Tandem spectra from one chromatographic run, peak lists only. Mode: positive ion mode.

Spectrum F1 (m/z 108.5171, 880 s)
```text
1. 86.0104 (74)
2. 95.9995 (100)
3. 97.0131 (92)
4. 98.0139 (63)
5. 106.0165 (71)
6. 107.0169 (92)
```

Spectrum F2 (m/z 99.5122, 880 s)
```text
1. 74.9260 (3)
2. 74.9402 (3)
3. 79.0006 (7)
4. 79.9958 (4)
5. 87.0059 (3)
6. 88.0031 (41)
7. 89.0013 (7)
8. 90.9473 (3)
9. 91.0078 (3)
10. 96.0054 (3)
11. 97.0091 (100)
12. 97.0424 (5)
13. 97.1208 (3)
14. 98.0037 (7)
```

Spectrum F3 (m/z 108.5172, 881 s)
```text
1. 82.9958 (6)
2. 86.0067 (6)
3. 87.0042 (30)
4. 88.0027 (15)
5. 95.0119 (11)
6. 96.0096 (54)
7. 97.0080 (33)
8. 98.0130 (100)
9. 99.9483 (11)
10. 100.0161 (10)
11. 103.0376 (7)
12. 104.0166 (7)
13. 105.0197 (8)
14. 106.0156 (38)
```

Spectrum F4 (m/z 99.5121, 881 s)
```text
1. 75.9323 (3)
2. 78.0013 (4)
3. 78.9963 (7)
4. 87.0039 (13)
5. 88.0046 (43)
6. 92.9483 (10)
7. 95.0053 (2)
8. 96.0096 (17)
9. 97.0093 (100)
10. 97.0898 (3)
11. 98.0070 (24)
```

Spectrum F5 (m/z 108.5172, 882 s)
```text
1. 74.9369 (3)
2. 78.9992 (5)
3. 82.0119 (3)
4. 86.0110 (4)
5. 87.0036 (100)
6. 88.0024 (3)
7. 95.0125 (4)
8. 96.0102 (32)
9. 98.0142 (59)
10. 99.0123 (10)
11. 99.9462 (3)
12. 102.9668 (3)
13. 104.0349 (4)
14. 105.0118 (6)
```

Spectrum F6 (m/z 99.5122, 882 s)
```text
1. 74.9379 (4)
2. 78.9990 (7)
3. 86.9859 (3)
4. 87.0032 (20)
5. 88.0036 (33)
6. 88.0238 (2)
7. 89.0019 (3)
8. 90.9494 (9)
9. 91.9873 (3)
10. 96.0088 (30)
11. 97.0098 (100)
12. 98.0093 (10)
```

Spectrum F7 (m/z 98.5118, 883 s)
```text
1. 77.9977 (4)
2. 79.0237 (6)
3. 87.0034 (100)
4. 88.0052 (22)
5. 89.9363 (4)
6. 90.0076 (5)
7. 90.9448 (7)
8. 95.0160 (12)
9. 96.0088 (82)
```

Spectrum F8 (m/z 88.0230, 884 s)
```text
1. 86.0061 (100)
```

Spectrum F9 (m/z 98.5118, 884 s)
```text
1. 77.9977 (3)
2. 82.9936 (4)
3. 86.0048 (4)
4. 87.0037 (100)
5. 88.0049 (16)
6. 88.0206 (4)
7. 88.9509 (3)
8. 90.9465 (11)
9. 92.9510 (4)
10. 95.0121 (2)
11. 96.0088 (93)
12. 97.0093 (10)
```

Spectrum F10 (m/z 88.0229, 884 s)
```text
1. 77.9979 (58)
2. 86.0069 (100)
```

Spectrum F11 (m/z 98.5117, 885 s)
```text
1. 82.9957 (3)
2. 84.0071 (5)
3. 86.0066 (5)
4. 87.0042 (100)
5. 87.9977 (5)
6. 89.0045 (3)
7. 90.9479 (4)
8. 95.0117 (5)
9. 96.0089 (85)
10. 97.0106 (19)
```

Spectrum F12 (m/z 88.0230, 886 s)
```text
1. 77.9973 (32)
2. 86.0070 (100)
```

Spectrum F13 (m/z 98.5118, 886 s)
```text
1. 77.0042 (3)
2. 77.9981 (6)
3. 86.0060 (8)
4. 87.0037 (100)
5. 88.0054 (3)
6. 90.9490 (7)
7. 91.0265 (2)
8. 95.0117 (9)
9. 95.9760 (2)
10. 96.0093 (83)
11. 97.0092 (5)
```

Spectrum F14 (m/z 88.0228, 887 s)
```text
1. 77.9987 (26)
2. 85.0068 (9)
3. 86.0059 (100)
```

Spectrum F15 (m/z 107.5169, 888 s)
```text
1. 86.0074 (100)
2. 87.0061 (40)
3. 88.9464 (19)
4. 95.0107 (52)
5. 96.0130 (58)
6. 98.0102 (23)
7. 98.0473 (9)
8. 99.9486 (12)
9. 104.0170 (45)
```

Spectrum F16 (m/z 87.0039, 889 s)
```text
1. 77.0000 (13)
2. 83.5165 (19)
3. 87.0049 (100)
```

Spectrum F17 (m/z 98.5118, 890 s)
```text
1. 77.9982 (8)
2. 86.0075 (8)
3. 87.0038 (100)
4. 90.9468 (7)
5. 95.0103 (7)
6. 96.0088 (76)
7. 97.0111 (2)
```

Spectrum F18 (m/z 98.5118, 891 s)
```text
1. 77.9986 (5)
2. 82.9952 (3)
3. 86.0064 (9)
4. 87.0037 (100)
5. 88.0055 (2)
6. 90.9472 (5)
7. 95.0133 (5)
8. 96.0089 (89)
9. 97.0104 (6)
```

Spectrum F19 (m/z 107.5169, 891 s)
```text
1. 86.0064 (79)
2. 87.0042 (45)
3. 88.9526 (12)
4. 95.0109 (100)
5. 95.9817 (10)
6. 96.0098 (26)
7. 96.1148 (10)
8. 97.9506 (5)
9. 98.9505 (8)
```

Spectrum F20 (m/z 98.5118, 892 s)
```text
1. 77.9987 (6)
2. 86.0075 (9)
3. 87.0037 (100)
4. 88.0035 (3)
5. 90.9468 (7)
6. 95.0116 (9)
7. 96.0084 (95)
8. 97.0094 (3)
```

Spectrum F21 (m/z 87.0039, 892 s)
```text
1. 77.0030 (24)
2. 77.9998 (35)
3. 85.0044 (27)
4. 87.0037 (100)
```

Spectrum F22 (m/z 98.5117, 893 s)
```text
1. 77.9991 (6)
2. 86.0070 (5)
3. 87.0044 (94)
4. 90.9477 (7)
5. 95.0128 (4)
6. 96.0092 (100)
```

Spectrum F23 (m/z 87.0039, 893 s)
```text
1. 77.0027 (23)
2. 83.0117 (30)
3. 85.0070 (38)
4. 87.0016 (100)
```

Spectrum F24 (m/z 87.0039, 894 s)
```text
1. 85.8927 (7)
2. 86.0067 (100)
3. 86.5031 (7)
4. 87.0045 (13)
```

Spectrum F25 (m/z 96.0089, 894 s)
```text
1. 85.0075 (13)
2. 86.0068 (17)
3. 87.0044 (25)
4. 96.0079 (100)
```

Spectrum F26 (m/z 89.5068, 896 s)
```text
1. 77.9988 (3)
2. 86.0061 (6)
3. 87.0038 (100)
```

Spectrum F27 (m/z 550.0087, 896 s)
```text
1. 115.9588 (8)
2. 133.9698 (12)
3. 151.9797 (3)
4. 247.9319 (5)
5. 299.9276 (3)
6. 321.9277 (3)
7. 525.9957 (6)
8. 526.4980 (3)
9. 526.9946 (100)
10. 527.4913 (16)
11. 527.9973 (6)
12. 537.0086 (3)
13. 537.5037 (3)
14. 538.4979 (14)
```

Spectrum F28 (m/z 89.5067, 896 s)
```text
1. 77.9995 (6)
2. 86.0062 (6)
3. 87.0042 (100)
```

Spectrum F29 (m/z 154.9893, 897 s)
```text
1. 84.9565 (25)
2. 90.9460 (16)
3. 108.9599 (17)
4. 112.9579 (18)
5. 113.9356 (20)
6. 113.9631 (100)
7. 125.9646 (16)
8. 126.9539 (15)
9. 130.9658 (35)
10. 131.9497 (27)
11. 131.9741 (83)
12. 132.9577 (26)
13. 148.9709 (61)
14. 149.9615 (18)
```

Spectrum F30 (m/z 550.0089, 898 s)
```text
1. 133.9700 (13)
2. 514.1006 (8)
3. 526.8861 (9)
4. 526.9952 (100)
5. 527.4837 (9)
6. 527.9927 (8)
7. 536.1973 (7)
8. 538.4982 (51)
9. 538.9944 (19)
10. 539.4828 (10)
11. 540.4874 (6)
12. 543.9598 (7)
13. 545.9539 (6)
14. 550.0056 (7)
```

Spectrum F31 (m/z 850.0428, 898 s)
```text
1. 319.9331 (11)
2. 451.9427 (7)
3. 523.9551 (8)
4. 543.9389 (10)
5. 543.9705 (10)
6. 563.9632 (16)
7. 675.9723 (14)
8. 676.9811 (7)
9. 807.9035 (8)
10. 808.0031 (100)
11. 809.0032 (21)
12. 810.0010 (7)
13. 833.3596 (8)
14. 850.0538 (72)
```

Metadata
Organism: Mus musculus
Acquired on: maXis
Material: fluid
Treatment: poly I:C, Streptococcus
Data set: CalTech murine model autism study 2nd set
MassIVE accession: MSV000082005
